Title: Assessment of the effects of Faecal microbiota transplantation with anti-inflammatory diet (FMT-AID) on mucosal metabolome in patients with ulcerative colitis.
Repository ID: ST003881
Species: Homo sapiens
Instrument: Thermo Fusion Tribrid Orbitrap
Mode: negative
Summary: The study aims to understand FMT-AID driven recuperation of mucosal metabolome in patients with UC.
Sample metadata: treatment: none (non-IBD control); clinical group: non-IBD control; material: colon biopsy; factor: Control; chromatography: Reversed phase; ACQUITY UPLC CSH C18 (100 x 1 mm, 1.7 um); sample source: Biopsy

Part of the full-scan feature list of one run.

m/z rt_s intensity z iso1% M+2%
339.210 596 3.0e4 - - -
349.238 596 2.6e4 - - -
303.174 596 2.4e4 - - -
439.208 596 2.1e4 - - -
480.192 596 1.6e4 - - -
376.985 596 1.6e4 - - -
423.275 596 1.2e4 - - -
165.019 596 1.2e4 - - -
401.164 596 9.9e3 - - -
475.198 598 6.2e4 - - -
201.150 598 6.1e4 - - -
343.213 598 4.3e4 - - -
334.091 598 4.2e4 - - -
480.331 598 2.7e4 - - -
380.160 598 1.7e4 - - -
480.336 598 1.3e4 - - -
501.179 598 1.2e4 - - -
194.906 598 1.0e4 - - -
468.274 600 3.9e4 - - -
300.255 600 2.7e4 - - -
607.474 600 2.6e4 - - -
303.243 600 2.2e4 - - -
303.291 600 1.8e4 - - -
422.132 600 1.6e4 - - -
491.169 600 1.5e4 - - -
130.929 600 1.3e4 - - -
315.218 600 1.2e4 - - -
349.215 600 1.1e4 - - -
123.009 600 1.0e4 - - -
75.808 600 8.8e3 - - -
330.762 601 8.3e4 - - -
173.540 601 3.5e4 - - -
118.933 601 1.0e4 - - -
239.165 603 7.0e4 - - -
380.281 603 5.2e4 - - -
361.242 603 4.7e4 - - -
666.396 603 2.7e4 1 48 -
489.261 603 2.4e4 - - -
425.291 603 1.5e4 - - -
424.156 603 1.2e4 - - -
215.129 603 9.6e3 - - -
491.276 605 8.8e4 - - -
264.088 605 4.6e4 - - -
488.315 605 4.2e4 1 30 -
253.083 605 3.8e4 - - -
435.297 605 3.1e4 - - -
470.324 605 2.8e4 - - -
443.305 605 2.3e4 - - -
271.192 607 7.6e4 - - -
365.270 607 4.4e4 - - -
367.192 607 4.1e4 - - -
283.192 607 2.7e4 - - -
341.233 607 2.4e4 - - -
325.238 607 2.4e4 - - -
459.215 607 1.5e4 - - -
302.634 607 1.4e4 - - -
295.192 607 1.3e4 - - -
187.007 607 1.1e4 - - -
115.923 607 9.5e3 - - -
128.959 607 9.1e3 - - -
247.170 608 6.0e4 - - -
337.239 608 2.9e4 - - -
347.200 608 2.7e4 - - -
325.196 608 1.6e4 - - -
182.046 608 1.2e4 - - -
100.935 608 1.2e4 - - -
297.163 608 1.2e4 - - -
336.226 608 9.6e3 - - -
645.340 610 7.5e4 - - -
448.307 610 6.7e4 - - -
452.315 610 2.1e4 - - -
389.254 610 2.0e4 - - -
447.260 610 1.9e4 - - -
598.308 610 1.9e4 - - -
255.197 610 1.7e4 - - -
198.932 610 1.6e4 - - -
408.161 610 1.2e4 - - -
315.197 612 7.2e4 - - -
389.237 612 5.3e4 - - -
402.359 612 4.2e4 - - -
427.164 612 3.3e4 - - -
470.349 612 3.2e4 - - -
257.212 612 3.2e4 - - -
580.495 612 2.8e4 1 41 -
466.166 612 2.7e4 - - -
365.140 612 2.5e4 - - -
377.210 612 2.4e4 - - -
414.323 612 1.9e4 - - -
291.164 612 1.5e4 - - -
337.206 612 1.5e4 - - -
333.136 612 1.3e4 - - -
367.249 612 1.2e4 - - -
409.191 612 1.1e4 - - -
453.262 612 1.1e4 - - -
429.159 612 1.1e4 - - -
281.212 614 8.9e4 - - -
335.223 614 4.4e4 - - -
407.188 614 2.9e4 - - -
325.175 614 1.4e4 - - -
266.148 614 9.1e3 - - -
467.349 616 8.4e4 - - -
327.164 616 3.4e4 - - -
323.169 616 3.1e4 - - -
328.183 616 2.8e4 - - -
339.164 616 2.2e4 - - -
494.289 616 1.8e4 - - -
369.228 616 1.5e4 - - -
300.152 616 1.5e4 - - -
342.183 616 1.4e4 - - -
328.162 616 1.4e4 - - -
356.979 616 1.3e4 - - -
469.227 616 1.2e4 - - -
520.268 616 1.0e4 - - -
412.967 616 9.3e3 - - -
317.212 617 6.0e4 - - -
276.197 617 4.2e4 - - -
584.358 617 4.2e4 - - -
477.250 617 3.9e4 - - -
393.172 617 3.6e4 - - -
229.181 617 2.8e4 - - -
367.159 617 1.7e4 - - -
178.949 617 1.2e4 - - -
232.932 617 1.0e4 - - -
496.305 619 8.2e4 - - -
285.207 619 6.9e4 - - -
241.181 619 6.7e4 - - -
383.223 619 5.3e4 - - -
620.293 619 2.6e4 - - -
303.218 619 2.4e4 - - -
415.270 619 2.2e4 - - -
470.289 619 2.1e4 - - -
311.158 619 1.9e4 - - -
497.349 619 1.9e4 - - -
369.265 619 1.6e4 - - -
295.137 619 1.5e4 - - -
339.212 619 1.4e4 - - -
297.207 619 1.4e4 - - -
815.554 619 1.2e4 - - -
574.313 619 1.1e4 - - -
329.270 619 1.1e4 - - -
145.931 619 1.1e4 - - -
226.966 619 1.0e4 - - -
135.031 619 9.4e3 - - -
379.269 619 9.3e3 - - -
299.149 621 8.0e4 - - -
377.273 621 3.2e4 - - -
828.578 621 3.1e4 1 58 -
748.530 621 3.0e4 - - -
405.241 621 2.3e4 - - -
626.537 621 1.7e4 - - -
102.933 621 1.7e4 - - -
621.306 621 1.7e4 - - -
404.265 621 1.6e4 - - -
610.542 621 1.6e4 - - -
578.347 621 1.6e4 - - -
419.248 621 1.5e4 - - -
476.315 621 1.4e4 - - -
546.283 621 1.4e4 - - -
568.495 621 1.2e4 - - -
164.927 621 1.0e4 - - -
392.229 623 6.8e4 - - -
826.561 623 4.2e4 1 54 -
337.184 623 2.4e4 - - -
510.293 623 1.9e4 - - -
536.372 623 1.8e4 - - -
472.246 623 1.4e4 - - -
482.303 623 1.4e4 - - -
389.210 623 1.2e4 - - -
885.551 623 1.1e4 - - -
301.217 623 9.3e3 - - -
291.160 624 8.0e4 1 19 -
341.179 624 6.0e4 - - -
589.350 624 4.6e4 - - -
408.312 624 4.1e4 - - -
173.926 624 2.3e4 - - -
305.189 624 2.0e4 - - -
311.179 624 1.7e4 - - -
277.181 624 1.7e4 - - -
776.544 624 1.5e4 - - -
315.218 624 1.4e4 - - -
354.219 624 1.1e4 - - -
147.030 624 1.0e4 - - -
304.914 624 9.6e3 - - -
178.977 624 8.4e3 - - -
363.215 626 6.4e4 - - -
376.156 626 5.3e4 - - -
381.265 626 1.8e4 - - -
379.216 626 1.2e4 - - -
438.271 626 9.1e3 - - -
339.215 628 8.0e4 - - -
267.197 628 6.4e4 - - -
307.228 628 3.3e4 - - -
307.205 628 2.9e4 - - -
317.233 628 2.8e4 - - -
448.247 628 1.5e4 - - -
341.270 628 1.4e4 - - -
375.239 630 5.2e4 1 21 -
341.207 630 4.6e4 - - -
343.228 630 4.6e4 - - -
378.242 630 2.6e4 - - -
